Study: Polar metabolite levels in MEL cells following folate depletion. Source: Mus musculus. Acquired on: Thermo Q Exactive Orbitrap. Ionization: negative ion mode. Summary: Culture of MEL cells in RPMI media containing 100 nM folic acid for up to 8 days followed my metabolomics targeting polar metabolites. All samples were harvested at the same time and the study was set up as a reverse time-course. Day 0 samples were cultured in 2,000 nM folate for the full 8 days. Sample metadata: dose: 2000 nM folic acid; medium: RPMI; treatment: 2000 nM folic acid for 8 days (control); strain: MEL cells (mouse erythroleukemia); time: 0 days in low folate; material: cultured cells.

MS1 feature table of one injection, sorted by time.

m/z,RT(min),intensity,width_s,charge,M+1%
429.022,12.67,7.6e4,19,-,-
154.999,12.67,6.5e4,49,-,-
308.979,12.67,4.1e4,38,-,-
410.916,12.67,3.8e4,16,-,-
177.041,12.67,3.1e4,19,-,-
162.961,12.67,2.8e4,28,-,-
254.920,12.67,2.8e4,26,-,-
312.173,12.67,2.7e4,19,-,-
84.009,12.71,5.5e5,28,-,-
176.029,12.71,4.5e5,38,1,20
388.946,12.71,2.8e5,36,1,5
367.053,12.71,2.5e5,57,-,-
247.010,12.71,2.0e5,16,-,-
96.978,12.71,1.9e5,14,-,-
351.058,12.71,7.7e4,33,-,-
190.950,12.71,4.7e4,12,-,-
157.051,12.71,3.9e4,129,-,-
72.993,12.71,3.5e4,14,-,-
382.954,12.71,2.4e4,21,-,-
191.030,12.75,1.6e5,30,-,-
189.005,12.75,1.2e5,14,-,-
422.089,12.75,6.4e4,14,-,-
132.868,12.75,6.0e4,28,-,-
148.034,12.75,3.6e4,145,-,-
242.962,12.75,3.5e4,173,-,-
153.031,12.75,3.0e4,123,-,-
116.935,12.75,3.0e4,52,-,-
235.954,12.75,2.8e4,19,-,-
118.952,12.75,2.7e4,14,-,-
320.897,12.79,3.5e4,26,-,-
257.925,12.79,2.6e4,12,-,-
349.043,12.83,5.4e5,16,1,13
85.030,12.83,4.6e5,21,-,-
297.884,12.83,4.0e4,16,-,-
194.992,12.83,3.1e4,9,-,-
86.025,12.83,2.6e4,33,-,-
154.966,12.87,1.5e5,16,-,-
276.984,12.87,1.5e5,19,-,-
73.030,12.87,6.8e4,32,-,-
295.886,12.87,4.2e4,20,-,-
275.987,12.87,3.9e4,16,-,-
140.036,12.87,3.6e4,383,-,-
173.017,12.87,3.5e4,9,-,-
404.133,12.87,2.7e4,12,-,-
244.907,12.87,2.4e4,21,-,-
338.050,12.91,1.9e5,16,-,-
354.962,12.91,8.3e4,19,-,-
253.003,12.91,4.3e4,86,-,-
326.189,12.91,4.1e4,142,-,-
406.904,12.91,3.6e4,21,-,-
184.969,12.91,2.6e4,26,-,-
281.053,12.91,2.4e4,9,-,-
87.009,12.95,2.3e5,109,-,-
171.067,12.95,8.6e4,251,-,-
153.997,12.95,5.5e4,20,-,-
383.048,12.95,3.2e4,24,-,-
177.041,12.95,2.5e4,47,-,-
390.117,12.95,2.4e4,14,-,-
524.984,12.99,4.4e5,16,1,10
96.978,12.99,1.8e5,11,-,-
125.901,12.99,1.4e5,48,-,-
191.011,12.99,1.1e5,12,-,-
546.952,12.99,6.9e4,19,-,-
261.988,12.99,5.4e4,19,-,-
326.044,12.99,5.0e4,15,-,-
219.052,12.99,3.6e4,36,-,-
191.091,12.99,3.5e4,22,-,-
286.920,12.99,3.4e4,11,-,-
138.971,12.99,3.1e4,27,-,-
248.974,12.99,2.7e4,85,-,-
203.050,12.99,2.7e4,9,-,-
100.004,12.99,2.6e4,42,-,-
199.098,12.99,2.4e4,26,-,-
313.005,13.03,3.1e5,52,-,-
278.999,13.03,7.7e4,55,-,-
356.977,13.03,7.3e4,50,-,-
562.935,13.03,5.4e4,21,-,-
603.897,13.03,4.9e4,15,-,-
385.064,13.03,4.7e4,18,-,-
191.109,13.03,4.4e4,14,-,-
125.025,13.03,3.9e4,347,-,-
374.969,13.03,3.4e4,20,-,-
445.018,13.03,3.3e4,11,-,-
191.035,13.03,2.6e4,21,-,-
141.020,13.03,2.5e4,60,-,-
190.950,13.03,2.4e4,23,-,-
559.933,13.05,4.7e5,17,1,11
78.959,13.05,2.4e5,9,-,-
551.948,13.05,7.2e4,13,-,-
565.936,13.05,4.4e4,21,-,-
72.970,13.05,3.6e4,109,-,-
158.926,13.05,3.4e4,20,-,-
451.950,13.05,3.2e4,15,-,-
581.953,13.05,2.9e4,10,-,-
233.031,13.05,2.6e4,16,-,-
179.057,13.05,2.6e4,25,-,-
573.929,13.05,2.6e4,7,-,-
152.928,13.05,2.6e4,48,-,-
641.935,13.05,2.5e4,11,-,-
252.925,13.05,2.4e4,9,-,-
